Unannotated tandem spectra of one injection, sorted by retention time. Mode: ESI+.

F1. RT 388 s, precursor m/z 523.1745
strong (>30%): 265.0810 281.0795
medium (5-30%): 235.1381 267.1027 282.0828 283.0883 299.0786 309.2193 523.1724
weak (<5%): 211.0946 259.0886 266.0836 282.1527 312.1422 322.1078 404.1713 451.3249 521.2744

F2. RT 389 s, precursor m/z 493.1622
strong (>30%): 184.0727 251.0656 265.0839 267.1003
medium (5-30%): 121.0638 185.0534 205.0506 247.0969 252.0704 264.1031 264.7484 266.0794 269.0763 279.2307 283.0955 374.4001 381.1176 386.1137

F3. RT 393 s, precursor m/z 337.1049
strong (>30%): 337.1068
medium (5-30%): 93.0676 149.1315 156.0969 159.0343 167.1060 168.0412 169.2115 243.1023 250.1817 250.9286 253.0456 266.0509 270.0804 314.0408 324.0941 324.9869 335.2143

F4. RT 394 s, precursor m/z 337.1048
strong (>30%): 337.1067
medium (5-30%): 95.0853 121.0979 144.0611 159.0481 176.0556 229.0886 245.1938 250.1761 264.1230 269.0724 286.0942 297.0975 299.0627 309.0767 321.2395 328.0776 330.9343

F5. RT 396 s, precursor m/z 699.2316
strong (>30%): 324.1221 346.1057 376.1169
medium (5-30%): 325.1257 347.1092 354.1341 355.1407 361.2349 377.1170 382.1669
weak (<5%): 259.1650 294.0771 339.0991 378.1251 394.1329 416.1066 601.0911 631.1453

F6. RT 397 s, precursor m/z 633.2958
strong (>30%): 324.1231
medium (5-30%): 294.0725 295.0786 325.1291
weak (<5%): 93.1133 369.1660 416.1039 630.4263 631.2006

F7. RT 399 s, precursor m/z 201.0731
strong (>30%): 178.0570 187.0616
medium (5-30%): 130.0800 131.0829 141.0711 143.0493 145.0619 149.0246 157.0654 159.0458 161.0537 169.0437 170.0717 179.0582 186.0391 190.0703 192.0711 196.0070

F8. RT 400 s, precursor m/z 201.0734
strong (>30%): 178.0566 187.0587
medium (5-30%): 102.0923 114.9782 127.0592 128.0632 133.9590 139.1627 146.9655 152.0573 160.0459 169.0506 170.0503 171.0476 176.0451 176.9746 184.0884 188.0634

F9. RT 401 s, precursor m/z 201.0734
strong (>30%): 88.0784 148.0280 178.0558 187.0625
medium (5-30%): 88.0482 108.9545 114.9729 120.0556 126.0938 133.0985 145.1046 147.0623 175.0444 176.9672

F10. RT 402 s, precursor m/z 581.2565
strong (>30%): 581.2565
medium (5-30%): 337.1065 579.2567
weak (<5%): 187.0964 196.1175 209.1567 210.0562 210.0969 266.1502 307.6935 338.1485 339.2804 355.1423 395.1686 510.2369 561.2653 578.3088 579.2039

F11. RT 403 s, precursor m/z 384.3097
strong (>30%): 161.1312 162.1351 384.3153
medium (5-30%): 85.0657 105.0550 107.0895 124.0903 151.0291 179.1430 195.0506 201.1651 233.0935 239.1211 287.1528 290.1628 324.1923 360.8219 363.1355

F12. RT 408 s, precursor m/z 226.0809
strong (>30%): 157.0675 159.0428 173.0619 175.0339 179.0237 181.0400 183.0798 193.0313 194.0628 203.0668 204.0721 213.0529 214.0634 224.0745
medium (5-30%): 144.0555 174.9124 176.9665 209.0914

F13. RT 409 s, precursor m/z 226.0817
strong (>30%): 159.0450 175.0400 187.0357 199.0406 213.0516 214.0632
medium (5-30%): 97.0671 128.0632 141.0633 147.0406 149.0115 151.1563 155.0550 155.0927 171.0515 209.0545 210.9660 212.0708

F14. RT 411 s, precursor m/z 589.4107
strong (>30%): 285.0620 286.0699 589.4106
medium (5-30%): 201.1629 203.1762 209.1202 271.0419 274.0742 284.0550 287.0675 324.1321 342.1289 343.1415 381.2786 487.3495 571.3979 586.2148 587.1996

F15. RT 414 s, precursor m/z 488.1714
strong (>30%): 244.0610 272.0555 488.1720
medium (5-30%): 189.0540 227.0672 229.0906 243.1018 259.0988 273.0579 274.0695 467.2841 471.1744
weak (<5%): 172.1127 179.0871 190.0587 203.0715 245.0597 269.1673

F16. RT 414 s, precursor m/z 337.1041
strong (>30%): 337.1031
medium (5-30%): 107.9611 139.1019 161.1325 175.0363 227.0703 236.1031 236.1450 294.9593 298.1103 307.0816 309.0402 310.8932 333.0847 335.1261 335.1981 335.2329 335.3047

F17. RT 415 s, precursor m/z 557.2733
strong (>30%): 557.2745
medium (5-30%): 161.0612 175.0757 189.0911 259.1027 307.1411 317.1578 333.1462 335.1663 351.1604 353.1742 379.1522 393.2040 395.1884 397.1692 411.2218 455.2002 555.2095

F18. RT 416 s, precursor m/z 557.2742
strong (>30%): 557.2750
medium (5-30%): 161.0591 171.1214 249.1263 291.1393 319.1683 335.1709 351.1618 353.1758 375.1988 379.1580 393.2093 395.1838 397.1647 411.2175 437.1865 455.2062 456.2115

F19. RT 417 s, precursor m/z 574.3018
strong (>30%): 286.0714 437.1932 455.2028 557.2696 558.2759 574.3019
medium (5-30%): 95.0145 161.0562 189.0881 189.1331 258.0803 321.1464 353.1688 379.1479 396.1904 397.1677 553.2289 559.2844

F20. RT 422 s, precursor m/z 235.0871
strong (>30%): 166.0246 175.0336 203.0649 221.0711 226.0795 235.0896
medium (5-30%): 146.0146 166.0664 171.0894 184.0494 193.0451 201.0309 203.1136 206.0444 215.0720 224.0868 225.0634 233.0812

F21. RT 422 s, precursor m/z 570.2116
strong (>30%): 257.0805 313.1456 570.2130
medium (5-30%): 215.0358 215.0726 240.1766 258.0806 259.0963 260.0993 271.0793 297.0620 310.1106 311.1089 313.1095 313.2794 314.1435 338.1029 339.1066

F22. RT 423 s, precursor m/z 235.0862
strong (>30%): 175.0364 184.0362 194.0555 203.0643 215.0703 235.0868
medium (5-30%): 143.0305 143.0788 151.9999 169.0457 193.0458 197.0584 205.7828 214.0588 221.0719 226.0241 226.0818 228.0788

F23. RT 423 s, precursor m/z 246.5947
strong (>30%): 131.0528 189.0546 205.0507 214.0566 241.0497
medium (5-30%): 160.0249 160.0440 164.0829 171.0850 175.0382 177.0339 183.0632 186.0701 190.0560 193.0421 203.0651 229.0883 234.0676

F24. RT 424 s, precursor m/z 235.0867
strong (>30%): 175.0340 184.0381 203.0656 212.0717 235.0894
medium (5-30%): 116.0201 117.0689 131.0004 138.0350 172.1392 175.2034 177.0170 183.0785 184.9816 193.0449 193.9303 214.0536 215.0720

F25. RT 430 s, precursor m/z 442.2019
strong (>30%): 200.1076
medium (5-30%): 158.0622 167.0708 172.1107 182.0728 189.0554 201.1108 229.0874 243.1005 264.1306 288.0692 320.0847 321.0966 334.0323
weak (<5%): 170.9988 184.9485 199.0993 420.0682

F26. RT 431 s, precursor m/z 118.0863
strong (>30%): 118.0858
medium (5-30%): 76.9280

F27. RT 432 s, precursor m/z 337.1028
strong (>30%): 256.0609 310.1043 337.1063
medium (5-30%): 97.9955 168.9255 173.8547 178.1716 184.0736 240.0648 242.0865 266.8680 267.0497 270.0784 282.0770 284.0936 292.0964 294.1178 295.0955

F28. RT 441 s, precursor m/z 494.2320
strong (>30%): 213.0545 476.2225 494.2330
medium (5-30%): 121.0992 208.1155 220.1250 224.1480 246.1266 260.1445 265.0836 266.1537 267.1581 293.1148 354.1163 408.1568 420.1598 422.1720 477.2241

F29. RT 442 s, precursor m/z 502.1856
strong (>30%): 258.0758 286.0717 502.1870
medium (5-30%): 119.0855 201.1660 215.0568 236.1500 242.2860 243.2946 259.0807 260.0892 270.0731 287.0740 288.0899 363.2725 381.2820 484.1641 485.1870

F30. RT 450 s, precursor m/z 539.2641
strong (>30%): 95.0490 253.0873 272.0561 377.1356 437.1939 539.2627
medium (5-30%): 95.0147 143.0880 155.0869 157.0995 171.0800 244.0647 255.1341 281.0805 333.1458 369.1681 409.2043 419.1773

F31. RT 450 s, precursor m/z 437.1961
strong (>30%): 95.0132 97.0296 119.0827 121.0284 161.1325 166.0547 170.1046 209.0938 233.0887 253.0886 255.0922 278.1027 278.1627 331.1176 349.1423 375.1905 391.1927 419.1822

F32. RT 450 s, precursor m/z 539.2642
strong (>30%): 171.0831 209.0908 272.0556 281.0806 297.1482 313.1435 377.1374 393.2119 419.1801 437.1920 539.2617
medium (5-30%): 183.1198 235.1065 295.1262 331.1487 363.1935 420.1962 438.1970

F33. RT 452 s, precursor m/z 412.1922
strong (>30%): 161.1341 184.1122 204.1366 229.0865
medium (5-30%): 96.0544 121.0296 173.0951 183.1044 201.0923 205.1393 214.0626 227.0778 230.0859 264.1394 313.1085 372.1662 378.1281
weak (<5%): 109.1015

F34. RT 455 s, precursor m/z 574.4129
strong (>30%): 397.2776 574.4133
medium (5-30%): 95.0480 159.1181 177.1286 197.1287 205.1636 245.0789 271.1938 346.1063 363.2732 379.2600 381.2701 398.2766 453.3367 469.3272 555.4017 571.2227

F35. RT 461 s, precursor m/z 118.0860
strong (>30%): 118.0879
medium (5-30%): 94.0355 102.0131 113.9645

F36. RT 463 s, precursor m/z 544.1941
strong (>30%): 488.1346
medium (5-30%): 189.0553 196.1100 243.1026 257.0777 258.0792 270.0724 368.1523 368.1761 412.0786 439.1745 440.0892 441.0870 456.1026 488.0651 489.1303 510.4779 544.1920

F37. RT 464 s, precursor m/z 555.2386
strong (>30%): 257.0802 313.1428
medium (5-30%): 215.0346 215.0754 229.0871 239.0688 258.0856 274.0728 313.0994 314.1477
weak (<5%): 133.0640 177.0239 183.0788 201.0882 211.0797 216.0359 242.0591 367.2018

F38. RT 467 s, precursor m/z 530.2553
strong (>30%): 189.0546 283.1328 485.1980 486.1970
medium (5-30%): 131.0493 190.0569 203.0693 229.0834 243.1029 255.0998 269.1165 363.0857 487.1936 530.2552
weak (<5%): 217.0855 267.1046 377.1022 391.1122

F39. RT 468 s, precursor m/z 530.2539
strong (>30%): 189.0544 485.1943
medium (5-30%): 131.0496 190.0603 203.0707 204.0739 215.0717 229.0853 255.1025 283.1317 284.1411 377.1077 486.1980 530.2571
weak (<5%): 175.0384 269.1178 363.0894 487.2030

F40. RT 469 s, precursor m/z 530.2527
strong (>30%): 189.0548 485.1957 486.2007
medium (5-30%): 131.0505 190.0562 203.0712 229.0840 255.1031 283.1313 286.0680 487.2054 528.1639 528.2158 530.2476
weak (<5%): 187.0414 204.0742 216.0740 309.1490

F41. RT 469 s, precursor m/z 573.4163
strong (>30%): 363.2636 537.3946 573.4106
medium (5-30%): 295.2370 298.0991 313.1471 317.1156 325.1327 367.2032 381.2772 435.3213 451.3281 453.3233 483.3447 527.4159 528.4133 555.4113 570.1524

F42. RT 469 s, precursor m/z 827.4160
strong (>30%): 507.1783
medium (5-30%): 265.0867 266.0868 485.1886 504.1670 508.1797 509.1754
weak (<5%): 278.1109 507.0756 803.3354

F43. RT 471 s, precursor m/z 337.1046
strong (>30%): 337.1073
medium (5-30%): 97.0640 98.9855 107.0889 113.1349 160.9232 181.0901 201.1607 209.0764 219.1817 223.0878 237.1623 261.1253 264.1511 283.1190 315.1883 323.2453 335.1153

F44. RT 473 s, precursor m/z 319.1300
strong (>30%): 319.1266
medium (5-30%): 108.0992 120.0363 170.0647 205.0689 213.0674 219.2170 226.0657 226.0813 234.0990 243.0728 259.1024 281.0728 296.0868 296.9870 297.3131 299.0944 310.1492

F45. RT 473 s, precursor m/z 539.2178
strong (>30%): 244.0623 272.0555 539.2151
medium (5-30%): 184.0734 185.0769 201.0409 234.1310 250.1591 252.1759 272.0090 273.0588 274.0688 521.2029 523.2210 536.3683 537.2026
weak (<5%): 229.0411 235.1339

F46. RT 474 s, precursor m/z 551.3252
strong (>30%): 268.1694
medium (5-30%): 182.0975 189.0521 194.0970 196.1113 198.1343 200.1077 212.1107 218.1098 250.1640 269.1169 269.1722 313.1418 315.1251 533.3109 534.3196 548.2314 551.3284

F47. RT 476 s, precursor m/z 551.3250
strong (>30%): 268.1687
medium (5-30%): 135.1180 163.1513 182.0982 194.0965 198.1314 200.1052 212.1093 266.1503 267.1650 268.1316 295.1306 445.2646 526.9931 533.3220 534.3199 549.3536 551.3227

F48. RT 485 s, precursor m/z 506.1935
strong (>30%): 265.0830 506.1941
medium (5-30%): 264.1006 266.0869 266.1553
weak (<5%): 124.9371 163.1494 167.0787 189.0528 203.0772 208.1132 238.1656 265.0416 306.1201 361.2068 386.1376 485.1896 503.2064

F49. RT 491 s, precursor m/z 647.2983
strong (>30%): 321.1464 349.1418
medium (5-30%): 253.0835 322.1460 345.2351 346.2455 350.1472
weak (<5%): 259.0908 261.1876 265.0464 336.0026 347.2447 351.1458 407.1880 473.9697 566.0198 644.3044 644.5022

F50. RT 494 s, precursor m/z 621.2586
strong (>30%): 338.1038 340.1198 621.2575
medium (5-30%): 193.0831 196.1183 252.1390 284.0508 310.0698 310.1044 324.0887 325.0947 339.1013 341.1284 390.0974 420.1448 438.1619 547.2218 605.2578

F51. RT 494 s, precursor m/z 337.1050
strong (>30%): 337.1059
medium (5-30%): 76.9317 109.1046 151.0987 234.1548 239.0559 280.0946 282.0790 282.1004 284.0896 291.1158 296.1260 307.8063 308.0945 320.1421 321.2519 322.7159 323.0917

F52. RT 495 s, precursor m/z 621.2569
strong (>30%): 321.1469 338.1006 339.1028 340.1179 621.2600
medium (5-30%): 196.1160 252.1365 266.1521 294.0729 308.0533 310.1055 322.1523 324.1235 367.1579 403.1941 421.1574 587.2607 619.4396

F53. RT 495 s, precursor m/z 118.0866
strong (>30%): 118.0848
medium (5-30%): 108.0151 113.9617

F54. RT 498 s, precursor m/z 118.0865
strong (>30%): 118.0863
medium (5-30%): 76.9335

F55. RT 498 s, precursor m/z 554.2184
strong (>30%): 554.2168
medium (5-30%): 271.0977 310.1060 338.1022
weak (<5%): 203.0335 203.0738 242.0808 257.0851 258.0792 268.1728 280.0570 286.0703 295.0784 322.1026 327.1621 328.1618 339.1082 536.2075

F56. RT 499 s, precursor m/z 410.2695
strong (>30%): 180.0653 410.2707
medium (5-30%): 121.0284 164.0701 248.1328
weak (<5%): 86.0229 122.0327 161.1291 162.0568 165.0701 181.0706 249.1329 342.2093 349.1422 384.6635 385.1576

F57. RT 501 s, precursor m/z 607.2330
strong (>30%): 281.0770 299.0903 349.1414 367.1481 607.2321
medium (5-30%): 144.0824 217.1290 220.1130 233.0794 275.0945 297.0668 350.1436 351.1472 365.1265 366.1353 425.1680 505.1626 506.1673

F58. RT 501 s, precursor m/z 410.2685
strong (>30%): 180.0656 410.2689
medium (5-30%): 121.0286 164.0706
weak (<5%): 86.0235 181.0705 248.1300 342.2070

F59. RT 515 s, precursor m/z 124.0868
strong (>30%): 124.0864
medium (5-30%): 123.0931 124.0393
weak (<5%): 123.9621

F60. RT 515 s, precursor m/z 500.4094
strong (>30%): 259.0931 500.4104
medium (5-30%): 161.1338 185.0960 187.0359 189.0548 201.1678 215.9968 217.0887 217.1956 229.1962 237.0881 243.1012 244.0701 244.1052 260.1027 410.2310 441.3732

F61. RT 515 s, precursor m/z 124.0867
strong (>30%): 124.0872
medium (5-30%): 123.0430 123.0893 124.0404 124.0575
weak (<5%): 124.1604

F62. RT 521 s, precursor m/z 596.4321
strong (>30%): 596.4319
medium (5-30%): 83.0477 196.1104 313.1453 319.2416 417.3193 493.3339 537.3929 538.3972
weak (<5%): 181.0922 197.1296 257.0782 281.1937 327.1546 337.1033 435.3306 514.1531 539.4165

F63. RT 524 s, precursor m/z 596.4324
strong (>30%): 181.0898 196.1119 266.1547 284.1649 313.1438 596.4305
medium (5-30%): 180.0792 182.0984 197.1165 210.1249 224.1100 238.1595 257.0802 267.1621 285.1626 314.1459 537.3900 538.3984

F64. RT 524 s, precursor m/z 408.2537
strong (>30%): 246.1123 408.2551
medium (5-30%): 121.0265 147.0680 152.0700 187.0746
weak (<5%): 86.0240 135.1189 161.1348 164.0713 173.0991 180.0674 230.1170 231.1157 232.1311 247.1166 335.1746 387.1050

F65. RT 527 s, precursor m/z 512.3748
strong (>30%): 512.3735
medium (5-30%): 100.0761 335.1286 435.3276 436.3321 453.3349
weak (<5%): 117.0702 173.1298 185.1318 199.1469 311.2367 313.2488 328.0879 337.2602 340.1127 454.3415 455.3321 510.3626

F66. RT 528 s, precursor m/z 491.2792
strong (>30%): 313.1438
medium (5-30%): 161.1328 196.1142 252.1721 257.0804 271.0963 314.1447 381.2778 491.2820
weak (<5%): 175.1481 195.0901 215.0413 243.1012 258.0800 259.1004 305.7561 313.2491 488.3652

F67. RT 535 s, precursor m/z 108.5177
strong (>30%): 86.0063 86.9961 89.9525 96.0114

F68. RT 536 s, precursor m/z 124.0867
strong (>30%): 124.0866
weak (<5%): 84.9585

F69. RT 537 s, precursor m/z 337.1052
strong (>30%): 337.1068
medium (5-30%): 140.9835 146.1079 174.9910 205.0122 207.0016 211.1270 213.0429 256.0374 297.1125 302.1169 303.0643 335.1476
weak (<5%): 175.1555 215.0648 227.0314 259.0983 273.0844

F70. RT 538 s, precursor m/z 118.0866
strong (>30%): 118.0843
medium (5-30%): 91.0569

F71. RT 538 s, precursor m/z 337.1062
strong (>30%): 337.1054
medium (5-30%): 98.9837 143.0140 149.9870 174.9818 181.0215 243.0495 330.2135 335.1481
weak (<5%): 140.0472 165.1598 204.9871 218.0603 227.0593 229.0403 270.0789 279.0938 329.0342

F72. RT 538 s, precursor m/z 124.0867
strong (>30%): 124.0864
medium (5-30%): 95.0456

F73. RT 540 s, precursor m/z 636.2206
strong (>30%): 324.0846 335.1270 636.2186
medium (5-30%): 174.0293 196.1136 197.0583 211.1393 303.1830 325.0836 336.1307 337.1309 383.1981 387.1047 407.1176 496.2434 546.5605 575.1852 590.3064

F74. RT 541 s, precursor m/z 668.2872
strong (>30%): 668.2842
medium (5-30%): 193.1321 256.0732 257.0915 257.1230 273.0645 286.0969 288.0833 299.1311 311.1219 313.1442 314.1428 325.0684 340.0833 345.2396 346.2455 598.1992 665.2747

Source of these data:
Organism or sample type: Citrus sinensis
MS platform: maXis 4G
Preparation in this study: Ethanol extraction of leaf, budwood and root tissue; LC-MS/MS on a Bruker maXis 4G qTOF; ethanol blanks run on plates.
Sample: setting: orchard grove; health: Sick; disease rating: 3; material: Roots; strain: Hamlin scion; extract: ethanol; genotype: rootstock Swingle
Study: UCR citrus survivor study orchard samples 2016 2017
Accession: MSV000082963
